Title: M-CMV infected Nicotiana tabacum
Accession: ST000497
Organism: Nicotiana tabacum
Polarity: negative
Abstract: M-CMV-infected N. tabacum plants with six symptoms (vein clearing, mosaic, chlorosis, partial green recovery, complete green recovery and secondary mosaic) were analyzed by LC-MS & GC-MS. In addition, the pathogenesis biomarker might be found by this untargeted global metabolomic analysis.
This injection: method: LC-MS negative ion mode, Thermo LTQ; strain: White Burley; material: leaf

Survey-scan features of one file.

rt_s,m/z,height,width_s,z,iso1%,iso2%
285,267.2,1.0e3,4,-,-,-
285,479.3,8.8e2,8,-,-,-
285,817.8,8.8e2,2,-,-,-
285,561.4,8.6e2,7,-,-,-
285,421.1,8.4e2,5,-,-,-
285,610.6,8.0e2,4,-,-,-
285,434.9,7.4e2,7,-,-,-
285,383.0,6.8e2,5,-,-,-
285,549.2,6.4e2,6,-,-,-
285,739.1,6.4e2,3,-,-,-
286,569.1,4.9e3,2,1,27,15
286,356.2,1.8e3,3,-,-,-
286,586.2,1.6e3,3,-,-,-
286,754.6,8.4e2,5,1,54,-
286,602.3,8.3e2,3,-,-,-
286,354.5,8.1e2,5,-,-,-
286,816.0,7.6e2,4,-,-,-
286,653.5,7.2e2,7,-,-,-
286,721.2,7.1e2,2,-,-,-
286,723.7,6.2e2,6,-,-,-
286,329.4,2.6e3,7,-,-,-
286,395.2,2.3e3,2,-,-,-
286,328.5,2.1e3,6,-,-,-
286,333.2,2.1e3,5,-,-,-
286,334.5,2.0e3,9,1,35,-
286,815.3,8.2e2,5,-,-,-
286,744.4,7.1e2,10,-,-,-
286,724.6,6.5e2,5,-,-,-
287,402.6,9.8e2,3,-,-,-
287,681.2,7.8e2,4,-,-,-
287,616.9,7.6e2,4,-,-,-
287,301.4,7.1e2,7,-,-,-
287,491.2,7.1e2,6,-,-,-
287,459.8,6.3e2,2,-,-,-
287,696.3,6.3e2,4,-,-,-
287,327.3,4.1e3,2,-,-,-
287,372.5,1.4e3,3,-,-,-
287,711.5,9.7e2,3,-,-,-
287,393.1,9.4e2,6,-,-,-
287,627.5,8.7e2,4,-,-,-
